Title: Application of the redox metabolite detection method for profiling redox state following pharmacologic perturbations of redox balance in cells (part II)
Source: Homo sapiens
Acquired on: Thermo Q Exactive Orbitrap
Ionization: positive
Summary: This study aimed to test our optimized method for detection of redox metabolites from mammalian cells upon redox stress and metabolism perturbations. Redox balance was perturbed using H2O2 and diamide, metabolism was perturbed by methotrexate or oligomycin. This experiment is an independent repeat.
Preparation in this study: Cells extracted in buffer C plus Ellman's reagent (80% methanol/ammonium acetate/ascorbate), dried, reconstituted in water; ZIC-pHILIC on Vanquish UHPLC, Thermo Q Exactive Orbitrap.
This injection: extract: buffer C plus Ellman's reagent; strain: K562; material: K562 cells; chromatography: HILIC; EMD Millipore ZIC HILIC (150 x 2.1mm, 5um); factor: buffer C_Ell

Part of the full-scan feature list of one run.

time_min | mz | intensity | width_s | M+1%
13.11 | 193.143 | 6.2e4 | 24 | -
13.13 | 308.090 | 5.9e4 | 13 | -
13.15 | 884.736 | 1.1e5 | 11 | -
13.15 | 203.150 | 5.1e4 | 15 | -
13.15 | 332.998 | 4.9e4 | 13 | -
13.19 | 455.081 | 4.1e5 | 15 | -
13.19 | 444.031 | 8.5e4 | 31 | -
13.22 | 477.063 | 1.1e5 | 13 | -
13.22 | 152.128 | 5.1e4 | 44 | -
13.26 | 779.699 | 3.2e5 | 37 | -
13.26 | 137.065 | 1.0e5 | 18 | -
13.26 | 456.084 | 6.9e4 | 9 | -
13.26 | 141.091 | 5.7e4 | 83 | -
13.26 | 828.589 | 5.6e4 | 11 | -
13.26 | 169.122 | 5.0e4 | 33 | -
13.26 | 278.202 | 4.9e4 | 44 | -
13.30 | 779.335 | 1.9e5 | 46 | -
13.30 | 857.368 | 1.8e5 | 39 | -
13.30 | 164.930 | 1.5e5 | 28 | -
13.30 | 325.160 | 1.3e5 | 20 | -
13.30 | 487.213 | 8.9e4 | 22 | -
13.30 | 218.984 | 7.8e4 | 33 | -
13.30 | 217.950 | 5.6e4 | 22 | -
13.30 | 238.180 | 5.6e4 | 24 | -
13.30 | 367.005 | 5.3e4 | 20 | -
13.30 | 383.217 | 5.3e4 | 24 | -
13.30 | 758.220 | 5.0e4 | 24 | -
13.30 | 250.188 | 4.7e4 | 11 | -
13.33 | 177.958 | 6.3e4 | 24 | -
13.33 | 261.242 | 5.4e4 | 78 | -
13.33 | 186.912 | 4.8e4 | 11 | -
13.37 | 659.670 | 2.8e5 | 37 | -
13.37 | 933.831 | 1.9e5 | 9 | -
13.37 | 137.065 | 1.6e5 | 7 | -
13.37 | 612.908 | 1.1e5 | 9 | -
13.37 | 428.275 | 8.7e4 | 65 | -
13.37 | 933.945 | 7.1e4 | 11 | -
13.37 | 464.373 | 6.2e4 | 28 | -
13.37 | 198.001 | 5.4e4 | 28 | -
13.37 | 131.162 | 4.8e4 | 26 | -
13.41 | 659.900 | 2.8e5 | 20 | -
13.41 | 255.097 | 7.2e4 | 35 | -
13.41 | 203.006 | 6.0e4 | 26 | -
13.41 | 102.128 | 5.8e4 | 63 | -
13.41 | 139.018 | 4.8e4 | 15 | -
13.41 | 143.107 | 4.6e4 | 28 | -
13.44 | 714.559 | 6.8e5 | 42 | 94
13.44 | 659.824 | 5.1e5 | 31 | -
13.44 | 714.475 | 5.1e5 | 33 | 161
13.44 | 779.518 | 3.8e5 | 35 | -
13.44 | 779.427 | 3.3e5 | 26 | -
13.44 | 715.060 | 3.2e5 | 35 | -
13.44 | 660.056 | 2.1e5 | 22 | -
13.44 | 779.882 | 1.6e5 | 22 | -
13.44 | 857.569 | 1.5e5 | 31 | -
13.44 | 659.515 | 1.1e5 | 20 | -
13.44 | 155.107 | 6.2e4 | 187 | -
13.48 | 659.979 | 2.7e5 | 22 | -
13.48 | 659.593 | 2.5e5 | 20 | -
13.48 | 137.066 | 1.8e5 | 17 | -
13.48 | 189.135 | 1.6e5 | 20 | -
13.48 | 857.269 | 1.5e5 | 37 | -
13.48 | 137.076 | 1.4e5 | 11 | -
13.48 | 857.667 | 1.4e5 | 15 | -
13.48 | 139.075 | 8.1e4 | 39 | -
13.48 | 212.084 | 7.4e4 | 57 | -
13.48 | 709.887 | 7.4e4 | 9 | -
13.48 | 399.346 | 4.8e4 | 11 | -
13.52 | 355.154 | 9.1e5 | 74 | -
13.52 | 779.609 | 6.1e5 | 24 | -
13.52 | 289.053 | 2.2e5 | 22 | -
13.52 | 933.720 | 1.9e5 | 15 | -
13.52 | 612.694 | 1.9e5 | 22 | -
13.52 | 226.086 | 1.7e5 | 24 | -
13.52 | 952.854 | 1.2e5 | 9 | -
13.52 | 779.244 | 1.1e5 | 11 | -
13.52 | 311.035 | 1.0e5 | 26 | -
13.52 | 660.132 | 1.0e5 | 17 | -
13.52 | 670.102 | 1.0e5 | 13 | -
13.52 | 374.062 | 9.9e4 | 76 | -
13.52 | 283.036 | 8.9e4 | 24 | -
13.52 | 229.074 | 7.9e4 | 13 | -
13.52 | 387.030 | 7.0e4 | 17 | -
13.52 | 365.035 | 6.6e4 | 13 | -
13.52 | 359.164 | 6.4e4 | 9 | -
13.52 | 353.147 | 6.2e4 | 9 | -
13.52 | 267.059 | 6.2e4 | 26 | -
13.52 | 267.112 | 5.7e4 | 24 | -
13.52 | 611.183 | 4.7e4 | 11 | -
13.55 | 191.077 | 5.7e5 | 22 | -
13.55 | 779.791 | 2.4e5 | 33 | -
13.55 | 780.064 | 9.5e4 | 9 | -
13.55 | 210.108 | 9.4e4 | 20 | -
13.55 | 225.052 | 9.2e4 | 26 | -
13.55 | 231.069 | 8.7e4 | 28 | -
13.55 | 413.164 | 7.5e4 | 13 | -
13.55 | 130.082 | 7.0e4 | 11 | -
13.55 | 209.075 | 6.2e4 | 13 | -
13.55 | 177.113 | 5.7e4 | 31 | -
13.55 | 464.373 | 5.2e4 | 26 | -
13.55 | 357.150 | 4.8e4 | 28 | -
13.59 | 714.642 | 9.5e5 | 37 | -
13.59 | 84.081 | 6.9e5 | 17 | -
13.59 | 129.102 | 6.5e5 | 22 | -
13.59 | 137.103 | 5.2e5 | 17 | -
13.59 | 714.976 | 4.8e5 | 33 | -
13.59 | 659.747 | 4.4e5 | 33 | -
13.59 | 715.143 | 2.3e5 | 26 | -
13.59 | 148.110 | 2.1e5 | 17 | -
13.59 | 933.665 | 1.6e5 | 9 | -
13.59 | 293.217 | 1.1e5 | 13 | -
13.59 | 183.078 | 1.1e5 | 231 | -
13.59 | 189.081 | 1.0e5 | 22 | -
13.59 | 331.165 | 9.7e4 | 15 | -
13.59 | 207.092 | 8.2e4 | 15 | -
13.59 | 332.999 | 6.2e4 | 22 | -
13.59 | 238.180 | 5.9e4 | 24 | -
13.59 | 112.076 | 5.9e4 | 17 | -
13.59 | 315.187 | 5.8e4 | 9 | -
13.59 | 487.108 | 5.8e4 | 11 | -
13.59 | 177.109 | 5.5e4 | 11 | -
13.62 | 468.182 | 3.8e5 | 11 | -
13.62 | 714.392 | 2.7e5 | 35 | -
13.62 | 147.107 | 1.9e5 | 15 | -
13.62 | 857.470 | 1.8e5 | 31 | -
13.62 | 356.158 | 1.5e5 | 76 | -
13.62 | 147.118 | 1.3e5 | 13 | -
13.62 | 399.144 | 1.2e5 | 37 | -
13.62 | 506.129 | 1.1e5 | 11 | -
13.62 | 130.081 | 8.8e4 | 17 | -
13.62 | 128.071 | 8.1e4 | 35 | -
13.62 | 154.123 | 6.8e4 | 15 | -
13.62 | 492.140 | 6.5e4 | 9 | -
13.62 | 147.121 | 6.2e4 | 9 | -
13.62 | 194.045 | 5.8e4 | 9 | -
13.62 | 195.088 | 5.7e4 | 17 | -
13.62 | 332.005 | 5.7e4 | 61 | -
13.62 | 102.091 | 5.0e4 | 15 | -
13.66 | 367.134 | 5.9e5 | 13 | 16
13.66 | 304.066 | 5.3e5 | 13 | 11
13.66 | 665.128 | 1.6e5 | 9 | -
13.66 | 276.071 | 1.4e5 | 13 | -
13.66 | 286.055 | 1.4e5 | 13 | -
13.66 | 366.214 | 1.2e5 | 15 | -
13.66 | 464.018 | 1.1e5 | 15 | -
13.66 | 360.032 | 9.3e4 | 11 | -
13.66 | 828.256 | 9.1e4 | 13 | -
13.66 | 212.084 | 8.3e4 | 17 | -
13.66 | 687.108 | 8.2e4 | 9 | -
13.66 | 258.060 | 7.6e4 | 11 | -
13.66 | 555.146 | 7.0e4 | 9 | -
13.66 | 133.097 | 6.0e4 | 15 | -
13.66 | 760.583 | 5.6e4 | 22 | -
13.66 | 431.384 | 5.5e4 | 17 | -
13.66 | 265.179 | 4.9e4 | 35 | -
13.66 | 172.133 | 4.9e4 | 22 | -
13.66 | 131.162 | 4.6e4 | 24 | -
13.70 | 366.040 | 3.3e5 | 15 | -
13.70 | 612.766 | 1.7e5 | 11 | -
13.70 | 372.065 | 1.1e5 | 236 | -
13.70 | 388.022 | 1.0e5 | 15 | -
13.70 | 448.363 | 7.3e4 | 68 | -
13.70 | 257.153 | 7.3e4 | 24 | -
13.70 | 174.124 | 6.3e4 | 17 | -
13.70 | 159.149 | 6.2e4 | 17 | -
13.70 | 200.184 | 6.0e4 | 13 | -
13.70 | 225.196 | 5.7e4 | 13 | -
13.70 | 174.128 | 5.2e4 | 22 | -
13.70 | 952.853 | 5.0e4 | 11 | -
13.70 | 401.049 | 4.6e4 | 9 | -
13.73 | 659.902 | 3.3e5 | 11 | -
13.73 | 304.248 | 8.9e4 | 231 | -
13.73 | 148.060 | 8.1e4 | 24 | -
13.73 | 250.051 | 7.7e4 | 35 | -
13.73 | 233.124 | 7.2e4 | 9 | -
13.73 | 198.001 | 5.9e4 | 20 | -
13.73 | 285.200 | 4.9e4 | 15 | -
13.73 | 219.195 | 4.8e4 | 17 | -
13.77 | 779.974 | 9.8e4 | 13 | -
13.77 | 141.091 | 4.8e4 | 22 | -
13.77 | 149.060 | 4.5e4 | 13 | -
13.81 | 612.694 | 7.2e4 | 13 | -
13.81 | 218.984 | 6.7e4 | 17 | -
13.84 | 128.953 | 1.9e5 | 17 | -
13.84 | 213.160 | 5.9e4 | 11 | -
13.84 | 197.017 | 5.3e4 | 9 | -
13.84 | 127.061 | 5.0e4 | 13 | -
13.84 | 314.146 | 4.9e4 | 13 | -
13.88 | 621.694 | 7.2e4 | 11 | -
13.92 | 612.622 | 6.6e4 | 11 | -
13.92 | 210.196 | 6.4e4 | 68 | -
13.92 | 278.202 | 6.2e4 | 17 | -
13.92 | 169.134 | 5.0e4 | 17 | -
13.95 | 317.059 | 2.6e5 | 11 | -
13.95 | 659.978 | 1.4e5 | 13 | -
13.95 | 610.183 | 9.4e4 | 122 | -
13.99 | 70.065 | 4.0e5 | 9 | -
13.99 | 175.108 | 3.6e5 | 13 | -
13.99 | 295.077 | 2.1e5 | 13 | -
13.99 | 330.008 | 1.9e5 | 541 | -
13.99 | 857.566 | 1.5e5 | 13 | -
13.99 | 857.368 | 1.4e5 | 9 | -
13.99 | 195.102 | 9.2e4 | 196 | -
13.99 | 393.041 | 7.0e4 | 11 | -
13.99 | 82.014 | 6.9e4 | 20 | -
13.99 | 333.024 | 5.8e4 | 9 | -
13.99 | 120.024 | 5.1e4 | 22 | -
14.02 | 238.114 | 2.4e5 | 39 | -
14.02 | 469.190 | 2.1e5 | 28 | -
14.02 | 491.171 | 1.7e5 | 15 | -
14.02 | 175.136 | 1.2e5 | 11 | -
14.02 | 203.183 | 9.5e4 | 28 | -
14.06 | 218.186 | 7.8e5 | 65 | -
14.06 | 292.197 | 4.7e5 | 28 | -
14.06 | 235.098 | 3.9e5 | 35 | -
14.06 | 368.195 | 2.7e5 | 24 | -
14.06 | 373.188 | 2.6e5 | 26 | -
14.06 | 828.088 | 2.1e5 | 13 | -
14.06 | 198.104 | 1.9e5 | 33 | -
14.06 | 114.102 | 1.8e5 | 28 | -
14.06 | 388.212 | 1.2e5 | 9 | -
14.06 | 710.506 | 1.1e5 | 9 | -
14.06 | 213.075 | 1.1e5 | 15 | -
14.06 | 87.079 | 7.8e4 | 11 | -
14.06 | 102.013 | 7.3e4 | 11 | -
14.10 | 70.065 | 8.9e5 | 15 | -
14.10 | 175.058 | 4.8e5 | 13 | -
14.10 | 175.138 | 2.8e5 | 13 | -
14.10 | 387.177 | 2.1e5 | 26 | -
14.10 | 817.409 | 1.7e5 | 17 | -
14.10 | 409.159 | 1.5e5 | 28 | -
14.10 | 205.086 | 1.4e5 | 472 | -
14.10 | 231.076 | 1.4e5 | 35 | -
14.10 | 665.281 | 1.3e5 | 26 | -
14.10 | 117.074 | 1.1e5 | 19 | -
14.10 | 758.219 | 9.5e4 | 17 | -
14.13 | 697.453 | 6.6e5 | 15 | -
14.13 | 719.435 | 6.4e5 | 17 | 31
14.13 | 175.145 | 3.6e5 | 19 | -
14.13 | 567.306 | 3.2e5 | 22 | -
14.13 | 254.092 | 2.8e5 | 37 | -
14.13 | 175.097 | 2.1e5 | 15 | -
14.13 | 741.415 | 2.1e5 | 17 | -
14.13 | 871.563 | 2.0e5 | 9 | -
14.13 | 175.091 | 1.8e5 | 17 | -
14.13 | 219.174 | 1.5e5 | 326 | -
14.13 | 73.063 | 1.4e5 | 17 | -
14.13 | 115.087 | 1.1e5 | 17 | -
14.13 | 645.275 | 9.5e4 | 11 | -
14.13 | 172.153 | 9.3e4 | 127 | -
14.17 | 545.325 | 9.0e5 | 19 | 23
14.17 | 157.108 | 4.9e5 | 22 | -
14.17 | 735.399 | 1.9e5 | 13 | -
14.17 | 359.238 | 1.9e5 | 19 | -
14.17 | 828.254 | 1.8e5 | 13 | -
14.17 | 112.087 | 1.7e5 | 28 | -
14.17 | 213.066 | 1.4e5 | 33 | -
14.17 | 857.466 | 1.0e5 | 13 | -
14.17 | 537.166 | 9.5e4 | 98 | -
14.21 | 219.108 | 6.7e5 | 22 | -
14.21 | 277.199 | 6.3e5 | 539 | -
14.21 | 175.056 | 5.8e5 | 15 | -
14.21 | 621.317 | 2.9e5 | 35 | -
14.21 | 561.288 | 2.8e5 | 19 | -
14.21 | 698.455 | 2.1e5 | 17 | -
14.21 | 313.175 | 1.8e5 | 9 | -
14.21 | 893.544 | 1.7e5 | 15 | -
14.21 | 795.427 | 1.7e5 | 17 | -
14.21 | 174.804 | 1.6e5 | 22 | -
14.21 | 175.437 | 1.5e5 | 19 | -
14.21 | 136.022 | 1.4e5 | 209 | -
14.21 | 74.024 | 1.4e5 | 26 | -
14.21 | 203.223 | 1.2e5 | 68 | -
14.21 | 178.126 | 1.1e5 | 26 | -
14.21 | 568.308 | 1.0e5 | 9 | -
14.21 | 144.065 | 9.3e4 | 11 | -
14.21 | 131.129 | 9.3e4 | 19 | -
14.24 | 547.300 | 2.8e5 | 17 | -
14.24 | 643.301 | 2.2e5 | 22 | -
14.24 | 371.200 | 2.2e5 | 19 | -
14.24 | 159.096 | 2.2e5 | 24 | -
14.24 | 721.409 | 1.8e5 | 15 | -
14.24 | 100.112 | 1.3e5 | 116 | -
14.24 | 358.185 | 1.2e5 | 26 | -
14.24 | 180.074 | 1.0e5 | 26 | -
14.24 | 184.124 | 1.0e5 | 17 | -
14.24 | 131.101 | 9.6e4 | 22 | -
14.24 | 157.105 | 6.7e4 | 9 | -
14.28 | 393.194 | 5.3e5 | 28 | -
14.28 | 179.090 | 3.0e5 | 37 | -
14.28 | 194.118 | 1.4e5 | 278 | -
14.28 | 583.270 | 1.1e5 | 13 | -
14.28 | 198.098 | 1.0e5 | 17 | -
14.28 | 217.087 | 8.5e4 | 11 | -
14.28 | 391.284 | 7.1e4 | 160 | -
14.31 | 659.746 | 2.6e5 | 13 | -
14.31 | 779.701 | 1.5e5 | 13 | -
14.31 | 159.117 | 1.3e5 | 480 | -
14.31 | 175.084 | 9.6e4 | 9 | -
14.31 | 315.064 | 7.6e4 | 13 | -
14.31 | 513.153 | 7.6e4 | 9 | -
14.31 | 400.243 | 6.8e4 | 11 | -
14.35 | 219.082 | 6.6e5 | 39 | -
14.35 | 175.133 | 2.0e5 | 13 | -
14.35 | 415.176 | 1.2e5 | 13 | -
14.35 | 82.014 | 7.9e4 | 212 | -
14.35 | 113.071 | 6.3e4 | 15 | -
14.35 | 311.042 | 6.1e4 | 13 | -
14.35 | 341.003 | 5.9e4 | 85 | -
14.39 | 317.059 | 2.5e5 | 22 | -
14.39 | 709.790 | 2.1e5 | 22 | -
14.39 | 621.568 | 1.9e5 | 11 | -
14.39 | 393.181 | 9.5e4 | 15 | -
14.39 | 235.047 | 9.5e4 | 13 | -
14.39 | 659.823 | 9.5e4 | 11 | -
14.39 | 393.041 | 9.1e4 | 15 | -
14.39 | 241.064 | 8.2e4 | 20 | -
14.39 | 237.081 | 8.0e4 | 24 | -
14.39 | 259.075 | 7.8e4 | 15 | -
14.39 | 276.074 | 6.3e4 | 15 | -
14.39 | 611.184 | 5.6e4 | 13 | -
14.39 | 253.058 | 5.6e4 | 17 | -
14.42 | 621.443 | 1.8e5 | 33 | -
14.42 | 191.164 | 1.4e5 | 282 | -
14.42 | 857.367 | 1.2e5 | 13 | -
14.42 | 313.075 | 1.1e5 | 20 | -
14.42 | 266.966 | 8.4e4 | 90 | -
14.42 | 122.096 | 7.1e4 | 155 | -
14.42 | 261.242 | 7.0e4 | 52 | -
14.42 | 235.056 | 5.1e4 | 9 | -
14.46 | 714.975 | 1.7e5 | 9 | -
14.46 | 333.024 | 9.8e4 | 24 | -
14.46 | 339.041 | 8.2e4 | 20 | -
14.46 | 86.060 | 6.7e4 | 9 | -
14.46 | 149.117 | 6.2e4 | 265 | -
14.46 | 238.180 | 5.8e4 | 81 | -
14.46 | 275.090 | 5.7e4 | 11 | -
14.46 | 355.006 | 5.4e4 | 11 | -
14.46 | 464.373 | 4.8e4 | 9 | -
14.49 | 252.163 | 1.6e5 | 22 | -
14.49 | 779.609 | 1.1e5 | 13 | -
14.49 | 448.363 | 7.6e4 | 112 | -
14.49 | 827.919 | 5.8e4 | 11 | -
14.49 | 282.221 | 5.1e4 | 70 | -
14.49 | 399.346 | 4.6e4 | 22 | -
14.53 | 714.559 | 1.6e5 | 33 | -
14.53 | 714.392 | 8.7e4 | 20 | -
14.53 | 172.170 | 5.8e4 | 267 | -
14.57 | 201.972 | 4.9e4 | 13 | -
14.57 | 367.005 | 4.5e4 | 13 | -
14.60 | 175.127 | 3.2e5 | 13 | -
14.60 | 208.169 | 1.3e5 | 278 | -
14.60 | 779.519 | 9.9e4 | 9 | -
14.60 | 102.128 | 7.0e4 | 269 | -
14.60 | 139.112 | 5.6e4 | 50 | -
14.60 | 172.097 | 4.8e4 | 250 | -
14.64 | 240.142 | 1.1e5 | 269 | -
14.64 | 226.180 | 1.1e5 | 243 | -
14.64 | 659.978 | 6.3e4 | 11 | -
14.64 | 125.090 | 6.1e4 | 171 | -
14.64 | 198.124 | 5.6e4 | 254 | -
14.68 | 251.185 | 6.8e4 | 260 | -
14.68 | 779.336 | 6.7e4 | 9 | -
14.68 | 157.170 | 4.5e4 | 15 | -
14.71 | 383.399 | 1.5e5 | 87 | -
14.71 | 237.196 | 1.1e5 | 261 | -
14.71 | 621.567 | 9.9e4 | 13 | -
14.71 | 374.062 | 9.9e4 | 263 | -
14.71 | 621.193 | 9.6e4 | 22 | -
14.71 | 154.086 | 6.8e4 | 109 | -
14.71 | 278.202 | 6.0e4 | 88 | -
14.71 | 175.181 | 5.5e4 | 15 | -
14.71 | 447.347 | 5.4e4 | 11 | -
14.71 | 195.088 | 5.2e4 | 48 | -
14.71 | 177.113 | 5.2e4 | 72 | -
14.71 | 362.985 | 4.7e4 | 72 | -
14.75 | 714.977 | 8.4e4 | 18 | -
14.75 | 177.958 | 6.7e4 | 129 | -
14.75 | 463.147 | 5.1e4 | 145 | -
14.75 | 233.174 | 4.6e4 | 46 | -
14.82 | 339.345 | 8.6e4 | 125 | -
14.86 | 175.127 | 1.3e5 | 13 | -
14.86 | 714.476 | 1.0e5 | 24 | -
14.86 | 212.106 | 5.5e4 | 18 | -
14.86 | 621.694 | 5.0e4 | 22 | -
14.90 | 431.384 | 6.6e4 | 59 | -
14.90 | 176.924 | 5.5e4 | 127 | -
14.90 | 149.060 | 5.2e4 | 239 | -
14.93 | 714.726 | 1.7e5 | 24 | -
14.93 | 508.003 | 1.0e5 | 81 | -
14.97 | 714.810 | 1.0e5 | 28 | -
14.97 | 138.103 | 7.9e4 | 267 | -
15.01 | 152.047 | 7.7e5 | 513 | -
15.01 | 621.318 | 9.7e4 | 11 | -
15.01 | 203.007 | 9.1e4 | 136 | -
15.01 | 779.517 | 8.8e4 | 18 | -
15.01 | 220.133 | 7.7e4 | 252 | -
15.01 | 126.055 | 7.4e4 | 260 | -
15.01 | 659.979 | 7.4e4 | 9 | -
15.01 | 169.133 | 7.1e4 | 260 | -
